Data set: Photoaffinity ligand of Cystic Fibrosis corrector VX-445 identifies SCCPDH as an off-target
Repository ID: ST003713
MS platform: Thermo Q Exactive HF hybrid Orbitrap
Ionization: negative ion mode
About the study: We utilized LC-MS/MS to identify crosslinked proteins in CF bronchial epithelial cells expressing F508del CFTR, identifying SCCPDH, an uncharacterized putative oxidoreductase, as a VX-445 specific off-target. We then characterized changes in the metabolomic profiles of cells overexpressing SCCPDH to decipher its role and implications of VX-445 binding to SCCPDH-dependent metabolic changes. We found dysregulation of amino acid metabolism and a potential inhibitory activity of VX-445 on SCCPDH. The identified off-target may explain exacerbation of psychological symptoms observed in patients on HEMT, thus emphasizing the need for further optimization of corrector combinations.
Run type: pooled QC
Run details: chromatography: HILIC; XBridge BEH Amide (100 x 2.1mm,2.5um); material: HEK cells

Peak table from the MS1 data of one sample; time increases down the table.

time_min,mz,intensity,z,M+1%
8.92,273.038,6.3e4,-,-
8.92,253.050,3.5e4,-,-
8.93,419.108,3.2e4,-,-
8.93,112.985,2.2e5,-,-
8.95,174.040,6.6e4,-,-
8.95,132.867,1.5e5,-,-
9.00,398.026,6.9e4,1,11
9.04,405.092,1.8e5,1,12
9.09,274.021,2.6e4,-,-
9.10,155.065,7.5e4,-,-
9.11,131.082,1.6e5,-,-
9.12,252.039,6.1e4,1,8
9.13,131.082,1.9e5,-,-
9.13,93.046,3.3e4,-,-
9.13,467.035,2.9e4,-,-
9.14,391.040,2.6e4,-,-
9.15,271.081,2.7e4,-,-
9.16,210.028,7.2e4,-,-
9.17,229.046,5.4e4,1,12
9.17,247.057,1.7e5,1,9
9.19,132.867,1.1e5,-,-
9.19,280.104,3.4e4,-,-
9.19,231.027,5.4e4,-,-
9.20,450.173,6.5e4,1,20
9.20,194.946,1.3e5,-,-
9.22,132.867,1.0e5,-,-
9.25,420.022,4.1e4,-,-
9.26,278.993,3.1e4,-,-
9.27,322.045,2.0e5,-,-
9.27,241.012,1.2e5,1,7
9.27,338.989,2.7e4,-,-
9.28,460.028,5.5e4,-,-
9.30,363.054,5.4e4,-,-
9.31,422.088,9.3e4,1,15
9.33,356.999,8.3e4,-,-
9.34,194.946,1.4e5,-,-
9.34,336.888,3.3e4,-,-
9.35,174.955,1.5e5,-,-
9.35,112.985,2.2e5,-,-
9.36,121.040,2.9e4,-,-
9.36,213.085,3.2e4,-,-
9.36,115.003,3.1e4,-,-
9.36,135.029,2.6e4,-,-
9.38,132.867,1.3e5,-,-
9.39,225.099,4.1e4,-,-
9.39,171.006,1.4e5,-,-
9.39,392.013,2.6e4,-,-
9.40,174.955,1.6e5,-,-
9.40,336.051,2.6e4,-,-
9.43,371.015,4.7e4,-,-
9.44,112.985,2.1e5,-,-
9.44,131.082,5.8e4,-,-
9.47,89.024,2.5e5,-,-
9.47,334.126,3.5e4,-,-
9.52,258.038,2.2e5,1,7
9.55,194.946,1.5e5,-,-
9.58,549.168,3.7e4,-,-
9.61,784.152,3.8e4,1,27
9.63,132.867,1.5e5,-,-
9.63,134.864,8.8e4,-,-
9.64,348.001,1.5e5,1,11
9.65,91.030,2.8e4,-,-
9.65,387.010,2.8e4,-,-
9.65,106.041,6.5e4,-,-
9.66,289.033,1.4e5,-,-
9.69,194.946,1.4e5,-,-
9.70,136.862,4.5e4,-,-
9.76,343.091,5.0e4,-,-
9.78,134.046,1.2e5,-,-
9.80,104.025,3.9e4,-,-
9.83,347.003,5.5e4,1,11
9.87,112.985,2.2e5,-,-
9.87,132.867,1.2e5,-,-
9.87,373.102,3.2e4,1,16
9.88,275.125,2.1e5,1,13
9.92,261.109,9.1e4,1,12
9.93,355.065,3.0e4,-,-
9.93,449.153,5.2e4,1,25
9.94,782.063,3.2e4,-,-
9.96,760.080,2.1e5,-,-
9.96,146.923,4.9e4,-,-
9.96,192.928,4.6e4,-,-
9.96,711.092,4.6e4,2,49
9.97,89.024,2.5e5,-,-
9.97,541.058,5.9e4,-,-
9.97,993.659,2.7e4,2,78
9.97,73.569,8.1e4,-,-
9.98,112.936,1.1e5,-,-
9.98,730.091,5.4e4,1,27
9.98,662.605,4.8e4,-,-
9.98,89.024,2.5e5,-,-
9.98,195.050,1.4e5,-,-
9.98,761.084,5.4e4,1,27
10.00,193.926,7.0e4,-,-
10.00,235.003,2.5e4,-,-
10.01,290.968,3.0e4,-,-
10.01,884.172,8.3e4,-,-
10.01,111.008,3.5e4,-,-
10.02,149.936,6.9e4,-,-
10.02,195.050,1.7e5,-,-
10.02,90.010,5.9e4,-,-
10.02,83.025,2.9e4,-,-
10.03,319.043,6.7e4,1,10
10.03,134.027,4.0e4,-,-
10.03,885.175,2.8e4,-,-
10.04,112.985,2.1e5,-,-
10.04,133.013,1.3e5,-,-
10.04,443.128,4.3e4,-,-
10.04,323.983,2.6e4,-,-
10.05,195.050,1.6e5,-,-
10.05,243.042,7.8e4,1,9
10.05,481.090,3.4e4,-,-
10.05,223.064,2.8e4,-,-
10.07,356.999,5.4e4,-,-
10.08,89.024,2.4e5,-,-
10.08,341.019,4.3e4,-,-
10.09,133.013,9.6e4,-,-
10.11,132.867,7.9e4,-,-
10.14,112.985,2.1e5,-,-
10.14,132.867,9.8e4,-,-
10.14,174.955,2.3e5,-,-
10.20,194.946,7.8e4,-,-
10.20,533.106,5.1e4,1,20
10.21,134.864,6.8e4,-,-
10.21,216.928,3.9e4,-,-
10.21,136.862,3.6e4,-,-
10.22,132.867,1.3e5,-,-
10.23,338.067,4.9e4,1,10
10.23,174.955,2.4e5,-,-
10.23,134.865,4.1e4,-,-
10.24,164.956,3.5e4,-,-
10.24,314.906,2.8e4,-,-
10.26,445.054,2.6e4,-,-
10.26,89.024,2.3e5,-,-
10.27,558.065,8.4e4,1,18
10.28,613.141,2.4e5,1,19
10.29,160.975,2.0e5,-,-
10.29,130.983,1.2e5,-,-
10.32,180.973,3.0e4,-,-
10.32,164.944,9.4e4,-,-
10.32,190.928,7.9e4,-,-
10.32,116.025,2.6e4,-,-
10.33,290.950,3.1e4,-,-
10.33,112.985,1.5e5,-,-
10.34,262.930,8.9e4,1,24
10.34,235.926,6.8e4,-,-
10.34,304.909,6.7e4,1,21
10.34,307.907,4.1e4,-,-
10.34,289.949,1.4e5,-,-
10.34,132.980,1.4e5,-,-
10.34,226.966,5.2e4,1,16
10.34,175.968,5.1e4,1,13
10.34,86.994,4.1e4,-,-
10.34,291.947,4.0e4,-,-
10.34,392.905,3.2e4,-,-
10.34,78.959,2.1e5,-,-
10.34,210.950,1.3e5,1,14
10.34,340.946,3.2e4,1,34
10.34,614.901,3.1e4,-,-
10.35,500.920,1.2e5,-,-
10.35,278.925,7.0e4,-,-
10.35,501.921,6.8e4,-,-
10.35,502.917,6.2e4,1,45
10.35,742.802,2.9e4,1,35
10.35,280.922,2.7e4,-,-
10.35,89.024,2.3e5,-,-
10.35,388.937,1.5e5,1,26
10.35,158.974,7.7e4,-,-
10.35,288.936,5.3e4,-,-
10.35,192.939,4.1e4,-,-
10.36,112.985,1.6e5,-,-
10.36,158.981,7.2e4,-,-
10.36,158.972,3.1e4,-,-
10.36,387.940,1.4e5,1,11
10.36,148.949,5.4e4,-,-
10.36,173.925,2.6e4,-,-
10.37,131.984,1.4e5,-,-
10.37,116.985,1.3e5,-,-
10.37,102.988,7.0e4,-,-
10.37,244.964,3.6e4,-,-
10.37,164.944,1.3e5,-,-
10.37,86.994,6.7e4,-,-
10.38,174.955,2.2e5,-,-
10.38,89.024,2.1e5,-,-
10.38,132.980,1.5e5,-,-
10.38,276.954,5.4e4,-,-
10.38,427.498,2.7e4,2,67
10.39,336.521,1.9e5,2,30
10.39,116.928,6.0e4,-,-
10.39,371.507,2.5e4,-,-
10.39,98.956,1.8e5,-,-
10.39,370.508,8.0e4,-,-
10.39,404.496,6.4e4,2,52
10.40,628.044,2.6e4,-,-
10.40,617.060,1.5e5,2,54
10.40,115.989,1.2e5,-,-
10.40,70.999,2.8e4,-,-
10.41,136.939,8.9e4,1,17
10.41,194.927,4.9e4,-,-
10.41,396.489,4.6e4,2,48
